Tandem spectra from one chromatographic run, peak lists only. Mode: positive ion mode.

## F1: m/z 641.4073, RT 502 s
184.0720 2%
283.2619 1%
505.2695 2%
638.3862 3%
638.4688 1%
639.3945 26%
641.4084 100%

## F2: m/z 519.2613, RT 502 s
184.0741 4%
516.3951 22%
517.3607 4%
517.4011 8%
519.2626 100%

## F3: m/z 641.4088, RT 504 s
134.0538 1%
264.2669 1%
301.2135 2%
638.3853 2%
638.4411 1%
639.2763 1%
639.3946 26%
641.4099 100%

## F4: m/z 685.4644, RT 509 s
184.0713 7%
311.2939 3%
317.2112 2%
335.2228 2%
373.2399 3%
391.2436 4%
398.3644 3%
503.4175 1%
682.4456 2%
682.6322 2%
683.4382 5%
685.4656 100%

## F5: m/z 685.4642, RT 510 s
184.0722 5%
311.2939 2%
317.2029 2%
333.1999 2%
335.2203 2%
336.2198 2%
391.2420 2%
398.3716 2%
682.6237 2%
683.4433 4%
685.4668 100%

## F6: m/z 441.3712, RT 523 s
107.0853 5%
121.0665 9%
149.0954 11%
155.0100 4%
184.0707 7%
243.1735 6%
261.1826 6%
438.5045 14%
439.5104 12%
441.3706 100%

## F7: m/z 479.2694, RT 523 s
184.0746 3%
479.2678 100%

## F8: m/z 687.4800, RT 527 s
184.0737 21%
334.2017 2%
683.4358 2%
684.4582 17%
685.4614 30%
687.4807 100%

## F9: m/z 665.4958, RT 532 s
184.0712 6%
226.9510 3%
283.2593 4%
311.2925 5%
317.2095 4%
353.2261 6%
409.2622 3%
662.4702 4%
663.4078 3%
663.4727 6%
665.4976 100%

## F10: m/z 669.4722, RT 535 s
283.2599 5%
311.2949 6%
317.2030 6%
318.2083 3%
373.2339 3%
613.3937 3%
665.4989 5%
666.4983 33%
667.4528 15%
667.4957 14%
669.4717 100%

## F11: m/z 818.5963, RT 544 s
86.0974 5%
146.9817 8%
184.0725 100%
185.0758 7%
635.4641 3%
637.4823 12%
638.4825 4%
639.4968 19%
640.5021 6%
759.5270 6%
760.5374 3%
761.4736 11%
762.4765 4%
763.4886 19%
764.4919 6%
816.5674 3%
818.5964 11%

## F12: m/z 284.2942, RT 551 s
70.0669 5%
81.0719 5%
84.0826 20%
266.2851 9%
284.2923 100%

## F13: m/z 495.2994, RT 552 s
494.5654 11%
495.3003 100%
495.5682 4%

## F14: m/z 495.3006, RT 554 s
493.5516 1%
495.3002 100%

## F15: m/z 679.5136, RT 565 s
184.0740 34%
185.0767 5%
186.0777 3%
311.2947 9%
340.3547 4%
367.2471 7%
421.2196 7%
423.2743 3%
489.3573 4%
654.4465 3%
676.4442 3%
676.5191 5%
677.4625 60%
677.5247 14%
679.5122 100%

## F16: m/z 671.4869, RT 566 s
100.0749 2%
142.1185 3%
156.1382 3%
184.0717 8%
200.1631 4%
283.2636 7%
311.2975 8%
312.2927 3%
335.2188 12%
337.2685 2%
391.2460 6%
668.4478 3%
668.6161 3%
668.7771 14%
669.1083 14%
669.4646 18%
669.7789 2%
671.4869 100%

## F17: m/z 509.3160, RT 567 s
142.9385 5%
507.4070 3%
509.3158 100%

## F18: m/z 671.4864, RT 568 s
184.0729 3%
283.2650 3%
311.2937 2%
335.2194 11%
336.2186 1%
337.2688 1%
391.2457 3%
531.3635 1%
571.3887 2%
668.4712 1%
668.7779 4%
669.1163 6%
669.4669 9%
669.7903 3%
671.4865 100%

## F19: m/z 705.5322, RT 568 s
125.0000 4%
184.0726 100%
185.0753 9%
186.0771 4%
702.5322 4%
702.7968 5%
703.1317 8%
703.4725 11%
705.5294 81%

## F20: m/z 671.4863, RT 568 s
109.1016 1%
184.0736 3%
283.2643 2%
284.2658 1%
311.2935 3%
312.3005 1%
333.2028 1%
335.2163 8%
336.2191 2%
337.2760 1%
391.2510 3%
392.2451 1%
571.3905 1%
668.5120 1%
668.7759 1%
669.1132 3%
669.4695 5%
671.4877 100%

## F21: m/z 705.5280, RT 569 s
184.0723 100%
185.0747 7%
226.9497 5%
299.0601 3%
355.0694 4%
702.8059 9%
703.1310 13%
703.4717 12%
703.8036 5%
705.5281 62%

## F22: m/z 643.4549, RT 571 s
142.9392 3%
164.9218 3%
227.1313 5%
283.2632 4%
311.2572 4%
313.2803 3%
333.2010 6%
335.2159 9%
389.2277 8%
391.2443 4%
639.7627 3%
640.0960 7%
640.4344 10%
640.7548 5%
643.4567 100%

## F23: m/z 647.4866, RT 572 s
142.9399 5%
164.9206 13%
232.9079 5%
333.2014 2%
335.2168 11%
391.2549 5%
644.3974 3%
644.4573 33%
644.7726 3%
645.3658 2%
645.4688 32%
647.4869 100%

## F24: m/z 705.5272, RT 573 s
125.0013 3%
184.0721 100%
185.0774 10%
226.9490 3%
367.2446 4%
702.4910 6%
702.5501 3%
702.8037 9%
703.1349 17%
703.4725 12%
703.5220 8%
703.8096 4%
705.5305 50%

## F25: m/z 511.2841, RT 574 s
97.1022 4%
109.1014 6%
142.9386 77%
144.9367 7%
508.5811 100%
509.3120 11%
509.5846 37%

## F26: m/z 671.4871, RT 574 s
184.0740 4%
283.2618 5%
311.2910 4%
333.2034 5%
335.2164 9%
336.2275 2%
391.2468 6%
669.3679 2%
669.4719 80%
671.4858 100%

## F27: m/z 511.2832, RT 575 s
142.9383 92%
144.9350 6%
160.9527 4%
508.5826 100%
509.5842 40%

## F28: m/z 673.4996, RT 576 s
184.0711 2%
333.2014 2%
335.2197 10%
336.2197 2%
391.2467 6%
629.3726 2%
670.4059 3%
670.4730 26%
671.4860 66%
673.5018 100%

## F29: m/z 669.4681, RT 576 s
158.9635 2%
227.1239 8%
283.2646 5%
311.2927 6%
333.2010 6%
335.2170 9%
337.2724 2%
351.2439 2%
389.2269 5%
391.2401 4%
615.5004 2%
629.3732 4%
630.3655 3%
667.3921 2%
669.4704 100%

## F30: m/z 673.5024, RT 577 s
184.0698 4%
333.2003 5%
335.2145 5%
336.2132 3%
391.2453 3%
629.3748 8%
630.3744 4%
669.4768 4%
670.4747 42%
671.4004 5%
671.4862 82%
673.5027 100%

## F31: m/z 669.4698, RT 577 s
226.9487 3%
227.1305 2%
283.2647 5%
284.2644 2%
311.2908 6%
312.2958 3%
333.2035 10%
335.2184 4%
389.2262 4%
390.2361 2%
629.3728 8%
630.3705 2%
667.4432 3%
667.4863 2%
669.4713 100%

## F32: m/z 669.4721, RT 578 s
151.1096 2%
184.0728 2%
227.1231 3%
283.2640 3%
311.2925 5%
333.2019 11%
334.2046 2%
335.2179 3%
389.2260 4%
629.3770 2%
667.4611 4%
669.4705 100%

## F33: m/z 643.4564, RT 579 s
142.9374 6%
164.9200 15%
232.9043 3%
283.2565 6%
333.2001 8%
335.2213 6%
389.2357 6%
391.2464 3%
576.4913 4%
577.4893 3%
611.4169 4%
640.4355 3%
640.4913 3%
641.4802 10%
643.4547 100%

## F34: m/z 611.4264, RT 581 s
104.1080 7%
164.9196 6%
184.0715 14%
255.2372 2%
283.2558 3%
608.4700 8%
609.4019 3%
609.4720 4%
611.4280 100%

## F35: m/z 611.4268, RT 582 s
104.1056 3%
164.9214 3%
184.0732 24%
255.2314 5%
283.2602 4%
608.4697 9%
609.4537 5%
611.4250 100%

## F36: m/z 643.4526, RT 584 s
142.9391 33%
164.9213 63%
283.2639 23%
313.2701 42%
333.2065 29%
335.2191 44%
391.2512 32%
467.3800 22%
576.4916 18%
640.4794 35%
640.5331 16%
641.4939 71%
643.4524 100%

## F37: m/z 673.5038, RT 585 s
184.0714 3%
335.2169 8%
336.2255 3%
339.2880 2%
340.2935 1%
341.3026 1%
391.2432 2%
545.3830 1%
603.4512 1%
669.4587 1%
670.4767 15%
670.5447 1%
671.4860 18%
673.5024 100%

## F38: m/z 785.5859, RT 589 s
146.9812 17%
184.0727 100%
185.0755 6%
577.5197 5%
599.4991 9%
600.5031 3%
723.4941 10%
724.4982 5%
782.5678 14%
783.5685 8%
785.5887 3%

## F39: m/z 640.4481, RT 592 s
125.0960 2%
145.1002 3%
173.1475 2%
239.2327 3%
293.2096 5%
313.2733 4%
333.2042 3%
389.2252 3%
638.7500 3%
640.4459 100%

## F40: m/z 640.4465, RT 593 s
145.1020 6%
164.9242 3%
283.2628 2%
293.2096 4%
313.2736 8%
333.2059 3%
576.4940 3%
637.4384 2%
638.4653 4%
638.7656 3%
640.4471 100%

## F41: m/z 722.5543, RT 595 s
184.0725 60%
185.0773 3%
397.2755 2%
578.5219 5%
579.5274 2%
719.5566 2%
720.5854 2%
722.5549 100%

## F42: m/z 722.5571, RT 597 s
184.0722 100%
185.0732 5%
578.5239 5%
719.5609 3%
722.5564 42%

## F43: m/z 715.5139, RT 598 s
123.1173 4%
164.9180 6%
184.0725 100%
226.9497 5%
232.9062 4%
239.2373 4%
341.2955 4%
373.1953 9%
375.2181 5%
573.4905 26%
574.4900 17%
575.4989 6%
577.5252 22%
578.5295 9%
585.3846 4%
645.4700 5%
712.1456 14%
712.4787 25%
712.8176 17%
713.1424 12%
713.4960 91%
715.5110 94%

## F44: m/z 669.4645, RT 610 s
158.9619 5%
226.9494 10%
265.9618 4%
283.2610 8%
311.2924 8%
333.2036 10%
667.4708 5%
669.4658 100%

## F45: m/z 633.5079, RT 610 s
90.9774 4%
158.9632 10%
226.9487 22%
562.4827 12%
563.4913 5%
576.5045 4%
630.4824 17%
631.4901 43%
633.5098 100%

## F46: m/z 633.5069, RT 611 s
90.9769 3%
158.9643 4%
226.9505 11%
562.4813 9%
563.4780 4%
564.4979 2%
576.4985 3%
630.4836 22%
631.4081 2%
631.4910 40%
633.5074 100%

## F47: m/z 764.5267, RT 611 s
95.0864 3%
146.9839 4%
164.0080 12%
184.0723 29%
185.0770 7%
201.1635 3%
226.9495 5%
313.2719 5%
354.2778 4%
385.2728 3%
623.5042 100%
624.5057 52%
625.5117 13%
627.5298 3%
709.5121 6%
761.5199 8%
762.5030 6%
762.5729 4%

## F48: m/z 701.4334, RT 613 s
146.9799 7%
158.9642 6%
184.0716 70%
226.9518 36%
312.2974 8%
495.4397 8%
631.4870 17%
641.4041 9%
698.4913 33%
698.5562 11%
698.9862 14%
699.3790 5%
699.5164 86%
701.4307 100%

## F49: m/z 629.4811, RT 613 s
158.9627 5%
226.9503 8%
291.1950 8%
313.2740 6%
319.2262 6%
562.4358 5%
626.4916 4%
627.4219 4%
629.4753 100%

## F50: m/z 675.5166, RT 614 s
158.9635 2%
184.0728 13%
200.9527 2%
226.9490 3%
265.9685 2%
335.2191 6%
341.3041 2%
391.2474 3%
653.4462 3%
653.7695 2%
654.1162 2%
672.3862 4%
672.4869 7%
673.3846 2%
673.4990 15%
675.5167 100%

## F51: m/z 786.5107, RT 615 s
120.9663 14%
146.9794 8%
164.0083 29%
184.0727 100%
185.0764 10%
226.9534 7%
599.4944 5%
600.5152 5%
605.5512 5%
623.5027 17%
624.5054 15%
645.4860 49%
646.4827 17%
647.4883 6%
723.4976 5%
724.4944 6%
743.4620 22%
744.4655 12%
783.5582 9%
784.5339 7%
784.5797 11%
786.5051 46%

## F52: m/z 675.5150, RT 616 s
129.9883 2%
184.0720 10%
226.9514 4%
265.9662 1%
335.2216 5%
341.2973 2%
391.2496 2%
536.3317 2%
653.4470 2%
653.7778 3%
672.1384 1%
672.3905 2%
672.4872 3%
673.5054 7%
675.5175 100%

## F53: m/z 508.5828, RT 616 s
129.9884 3%
142.9390 20%
236.2383 9%
242.2826 4%
252.2705 5%
264.2664 32%
265.2697 6%
282.2793 8%
283.2802 4%
492.5511 4%
508.5815 100%

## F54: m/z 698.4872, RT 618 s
158.9643 6%
226.9499 13%
311.2920 34%
312.2966 5%
359.2202 4%
629.4805 5%
630.4822 3%
641.4154 4%
695.4852 4%
696.6633 3%
698.4917 100%

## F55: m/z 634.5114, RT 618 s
90.9775 4%
158.9646 8%
226.9509 29%
319.2185 4%
589.4389 7%
630.4882 3%
631.3710 5%
631.4899 100%
632.4948 37%
632.5594 7%
634.5110 49%

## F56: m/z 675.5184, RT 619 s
129.9871 3%
158.9651 4%
184.0719 9%
226.9514 3%
333.2069 5%
335.2170 10%
341.3074 3%
389.2271 4%
391.2445 3%
536.3371 8%
608.4885 3%
608.5172 4%
609.5059 6%
672.4403 3%
673.1186 6%
673.3698 3%
673.5035 72%
675.5163 100%

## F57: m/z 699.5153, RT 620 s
119.0836 3%
158.9622 3%
184.0723 7%
226.9510 6%
311.2946 11%
312.2955 3%
341.3071 3%
359.2171 9%
415.2455 4%
495.4293 2%
561.4921 2%
629.4795 3%
641.4169 2%
682.4520 2%
696.6514 5%
697.4961 10%
697.6569 2%
699.5162 100%

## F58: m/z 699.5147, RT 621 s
119.0866 7%
146.9818 4%
148.9959 3%
158.9635 5%
184.0734 12%
226.9506 16%
311.2941 24%
312.2961 4%
341.3043 3%
359.2191 8%
360.2263 3%
415.2482 5%
495.4328 3%
536.3492 2%
629.4724 6%
630.5066 3%
696.6647 6%
697.4980 13%
697.5778 3%
697.6570 4%
699.5132 100%

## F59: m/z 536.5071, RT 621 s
169.9869 13%
197.9739 8%
250.2525 8%
262.2522 100%
263.2562 25%
264.2697 27%
265.2710 6%
280.2611 18%
282.2730 8%
518.4918 6%
534.5624 6%

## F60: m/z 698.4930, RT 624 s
146.9839 10%
158.9630 30%
184.0734 8%
226.9497 28%
311.2936 57%
312.2993 13%
357.2118 8%
359.2192 17%
362.9308 7%
415.2522 15%
492.3140 8%
629.4766 17%
630.4772 7%
641.4158 7%
672.7947 9%
673.1188 10%
673.4514 8%
696.6438 9%
698.4946 100%

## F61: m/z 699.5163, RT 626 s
158.9659 7%
184.0743 9%
226.9517 22%
311.2922 11%
312.2996 4%
359.2184 9%
415.2457 8%
576.4898 3%
696.6550 3%
697.1423 3%
697.4412 4%
697.4971 9%
697.6536 3%
697.8040 3%
699.5189 100%

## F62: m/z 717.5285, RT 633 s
164.9188 3%
335.2170 17%
336.2225 3%
383.3190 5%
397.2733 2%
461.2884 8%
462.2845 3%
578.5024 2%
629.4764 6%
715.5131 4%
717.5280 100%

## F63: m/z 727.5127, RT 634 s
146.9815 8%
148.9984 7%
184.0689 6%
226.9550 6%
521.4686 5%
543.4405 5%
725.5209 16%
727.5110 100%

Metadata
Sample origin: Mus musculus
MS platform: impact
Preparation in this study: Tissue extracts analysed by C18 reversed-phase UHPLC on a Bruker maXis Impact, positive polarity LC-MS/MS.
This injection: treatment: Candida colonization; material: vagina; method: C18 RP-UHPLC positive maXis Impact
